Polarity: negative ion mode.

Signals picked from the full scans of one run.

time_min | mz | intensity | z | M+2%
3.86 | 501.080 | 1.2e2 | - | -
3.86 | 532.037 | 6.3e1 | - | -
3.86 | 860.113 | 5.5e1 | - | -
3.86 | 533.043 | 5.4e1 | - | -
3.86 | 530.030 | 3.7e2 | - | -
3.87 | 581.182 | 6.2e1 | - | -
3.88 | 468.146 | 1.5e2 | - | -
3.89 | 232.070 | 2.0e2 | - | -
3.90 | 231.059 | 1.0e3 | - | -
3.90 | 233.068 | 1.3e2 | - | -
3.92 | 480.065 | 2.4e2 | - | -
3.92 | 875.162 | 1.7e2 | 1 | -
3.92 | 525.047 | 8.6e1 | - | -
3.92 | 977.110 | 6.3e1 | - | -
3.92 | 557.013 | 6.1e1 | - | -
3.93 | 478.050 | 1.8e3 | - | -
3.93 | 479.055 | 1.4e3 | - | -
3.93 | 509.051 | 3.2e2 | 1 | 26
3.93 | 873.151 | 3.0e2 | 1 | -
3.93 | 493.055 | 2.3e2 | - | -
3.93 | 575.976 | 2.1e2 | - | -
3.93 | 861.160 | 1.7e2 | 1 | -
3.93 | 955.123 | 1.6e2 | - | -
3.93 | 711.102 | 9.5e1 | - | -
3.93 | 495.054 | 5.0e1 | - | -
3.94 | 481.057 | 3.6e2 | 1 | 17
3.95 | 506.115 | 4.7e2 | - | -
3.95 | 508.111 | 8.9e1 | - | -
3.96 | 389.120 | 2.2e2 | 1 | -
3.97 | 551.168 | 1.9e2 | - | -
3.97 | 473.996 | 5.4e1 | - | -
3.98 | 205.046 | 7.2e2 | - | -
3.98 | 386.112 | 6.8e2 | - | -
3.98 | 223.057 | 6.2e2 | - | -
3.98 | 609.138 | 4.3e2 | 1 | 10
3.98 | 825.144 | 2.9e2 | - | -
3.98 | 484.027 | 2.5e2 | - | -
3.98 | 190.025 | 1.3e2 | - | -
3.98 | 164.046 | 9.4e1 | - | -
3.98 | 325.090 | 8.7e1 | - | -
3.98 | 771.226 | 7.4e1 | - | -
3.98 | 439.030 | 6.4e1 | - | -
3.98 | 427.093 | 5.5e1 | - | -
3.99 | 247.059 | 2.8e2 | - | -
3.99 | 206.054 | 1.1e2 | - | -
3.99 | 224.064 | 7.1e1 | - | -
3.99 | 1255.323 | 7.0e1 | - | -
3.99 | 769.214 | 6.1e1 | 1 | -
4.00 | 681.233 | 3.6e2 | - | -
4.00 | 519.181 | 3.5e2 | 1 | -
4.00 | 209.043 | 8.3e1 | - | -
4.00 | 734.143 | 5.3e1 | 1 | -
4.01 | 667.179 | 1.1e2 | - | -
4.01 | 357.133 | 9.5e1 | - | -
4.03 | 431.186 | 4.2e2 | 1 | -
4.03 | 352.102 | 1.0e2 | - | -
4.03 | 484.092 | 9.5e1 | - | -
4.03 | 433.200 | 5.7e1 | - | -
4.03 | 193.049 | 9.7e1 | - | -
4.05 | 369.080 | 4.3e2 | 1 | -
4.06 | 460.126 | 8.3e1 | - | -
4.06 | 505.172 | 5.4e1 | - | -
4.08 | 137.008 | 5.0e1 | - | -
4.10 | 474.104 | 1.1e2 | - | -
4.11 | 755.191 | 1.2e2 | 1 | -
4.12 | 533.154 | 8.0e1 | - | -
4.13 | 533.163 | 8.2e1 | - | -
4.14 | 649.154 | 2.7e2 | - | -
4.14 | 593.142 | 1.0e2 | - | -
4.15 | 1341.324 | 1.3e3 | 1 | 25
4.15 | 648.153 | 1.0e3 | 2 | -
4.15 | 825.238 | 3.4e2 | 1 | 15
4.15 | 567.130 | 1.6e2 | 2 | -
4.15 | 1394.232 | 8.4e1 | 1 | 65
4.15 | 674.609 | 5.4e1 | 2 | -
4.15 | 546.124 | 5.1e1 | 2 | -
4.17 | 460.125 | 3.0e2 | 1 | 15
4.17 | 369.080 | 2.1e2 | - | -
4.17 | 657.159 | 1.6e2 | 1 | -
4.17 | 1359.334 | 1.6e2 | 1 | 36
4.18 | 352.099 | 2.3e2 | - | -
4.18 | 1297.329 | 6.3e1 | - | -
4.19 | 389.124 | 5.9e1 | - | -
4.19 | 659.106 | 5.0e1 | - | -
4.19 | 533.163 | 6.3e1 | - | -
4.19 | 469.974 | 5.6e1 | - | -
4.20 | 209.041 | 2.4e2 | - | -
4.20 | 133.013 | 1.3e2 | - | -
4.20 | 207.029 | 1.0e2 | - | -
4.20 | 163.038 | 9.8e1 | - | -
4.20 | 208.034 | 8.7e1 | - | -
4.20 | 225.038 | 8.5e1 | - | -
4.20 | 152.047 | 7.0e1 | - | -
4.20 | 164.044 | 6.7e1 | - | -
4.20 | 135.043 | 5.1e1 | - | -
4.21 | 149.023 | 8.1e1 | - | -
4.21 | 137.015 | 7.9e1 | - | -
4.21 | 152.043 | 6.5e1 | - | -
4.21 | 769.198 | 6.0e1 | - | -
4.21 | 150.029 | 5.4e1 | - | -
4.25 | 389.120 | 7.9e1 | - | -
4.25 | 692.055 | 7.4e1 | - | -
4.26 | 593.139 | 2.1e3 | 1 | 8
4.26 | 693.067 | 6.6e1 | - | -
4.27 | 402.084 | 8.3e1 | - | -
4.28 | 915.275 | 8.9e1 | - | -
4.28 | 825.241 | 7.1e1 | 1 | -
4.29 | 420.031 | 1.6e2 | 1 | -
4.29 | 235.116 | 1.5e2 | 1 | -
4.29 | 335.039 | 5.1e1 | - | -
4.30 | 696.151 | 8.3e1 | - | -
4.31 | 1359.333 | 1.7e2 | 1 | -
4.32 | 657.153 | 6.4e1 | 2 | -
4.33 | 581.181 | 7.8e1 | - | -
4.34 | 518.162 | 5.4e1 | - | -
4.36 | 739.205 | 9.3e1 | 1 | -
4.37 | 753.215 | 6.5e2 | 1 | 11
4.37 | 591.166 | 1.1e2 | - | -
4.38 | 852.129 | 5.6e1 | - | -
4.40 | 475.168 | 1.4e2 | - | -
4.40 | 480.097 | 8.7e1 | - | -
4.41 | 402.087 | 9.7e1 | - | -
4.41 | 697.193 | 6.0e1 | 1 | -
4.43 | 521.195 | 6.7e1 | - | -
4.45 | 739.196 | 8.4e1 | - | -
4.47 | 563.131 | 9.4e1 | - | -
4.47 | 798.314 | 6.2e1 | - | -
4.47 | 813.306 | 1.3e2 | 1 | -
4.51 | 578.973 | 1.7e2 | 1 | -
4.51 | 1014.031 | 6.1e1 | - | -
4.52 | 480.037 | 4.3e3 | - | -
4.52 | 482.057 | 1.0e3 | - | -
4.52 | 447.045 | 8.5e2 | - | -
4.52 | 575.980 | 1.4e2 | - | -
4.52 | 1011.028 | 8.4e1 | - | -
4.52 | 576.973 | 6.9e1 | - | -
4.52 | 961.133 | 6.8e1 | - | -
4.52 | 543.057 | 6.4e1 | - | -
4.52 | 557.014 | 6.3e1 | - | -
4.52 | 385.148 | 5.8e1 | - | -
4.52 | 477.041 | 4.0e3 | - | -
4.52 | 446.037 | 1.2e3 | - | -
4.52 | 478.055 | 1.1e3 | - | -
4.52 | 479.056 | 8.5e2 | - | -
4.52 | 448.062 | 8.3e2 | 1 | 13
4.52 | 509.049 | 1.6e2 | - | -
4.52 | 958.125 | 1.1e2 | - | -
4.52 | 955.127 | 7.8e1 | - | -
4.52 | 1008.041 | 6.8e1 | - | -
4.53 | 464.066 | 2.4e2 | 1 | -
4.57 | 431.187 | 5.4e2 | 1 | -
4.57 | 530.106 | 2.1e2 | 1 | -
4.57 | 510.049 | 6.6e1 | - | -
4.58 | 485.107 | 6.3e1 | - | -
4.58 | 753.216 | 1.6e2 | 1 | -
4.59 | 931.246 | 6.1e1 | - | -
4.61 | 577.144 | 2.6e3 | 1 | 8
4.62 | 676.062 | 1.2e2 | - | -
4.62 | 677.069 | 1.0e2 | - | -
4.63 | 959.368 | 5.1e1 | - | -
4.63 | 975.365 | 4.9e1 | - | -
4.67 | 565.184 | 1.2e2 | - | -
4.69 | 137.008 | 5.5e1 | - | -
4.69 | 521.197 | 1.7e2 | - | -
4.69 | 329.135 | 1.2e2 | - | -
4.69 | 620.109 | 5.0e1 | 1 | -
4.71 | 781.292 | 7.6e1 | - | -
4.74 | 454.015 | 9.6e1 | - | -
4.77 | 717.268 | 8.5e1 | 1 | -
4.79 | 533.162 | 8.8e1 | - | -
4.79 | 341.104 | 7.6e1 | 1 | -
4.80 | 505.134 | 5.1e1 | - | -
4.81 | 389.124 | 1.7e2 | 1 | -
4.81 | 753.219 | 1.2e2 | 1 | -
4.81 | 387.165 | 6.7e1 | - | -
4.83 | 665.159 | 5.1e1 | 1 | -
4.86 | 965.327 | 5.2e1 | - | -
4.87 | 389.119 | 1.2e2 | - | -
4.87 | 395.004 | 5.4e1 | - | -
4.88 | 483.989 | 2.3e2 | 1 | -
4.88 | 455.998 | 9.6e1 | - | -
4.88 | 510.187 | 8.1e1 | - | -
4.88 | 193.048 | 6.3e1 | - | -
4.89 | 737.063 | 9.4e1 | - | -
4.89 | 729.059 | 6.0e1 | - | -
4.90 | 732.050 | 2.1e3 | 1 | 20
4.90 | 224.060 | 9.0e2 | - | -
4.90 | 703.100 | 5.6e2 | 1 | 10
4.90 | 701.122 | 3.0e2 | - | -
4.90 | 309.098 | 9.2e1 | - | -
4.90 | 180.074 | 6.7e1 | - | -
4.90 | 800.103 | 5.8e1 | - | -
4.90 | 116.926 | 5.7e1 | - | -
4.90 | 223.035 | 2.4e3 | - | -
4.90 | 339.066 | 2.1e3 | 1 | -
4.90 | 679.140 | 1.3e3 | 1 | 9
4.90 | 164.039 | 9.6e2 | - | -
4.90 | 115.001 | 4.6e2 | - | -
4.90 | 179.066 | 4.6e2 | - | -
4.90 | 223.412 | 4.1e2 | - | -
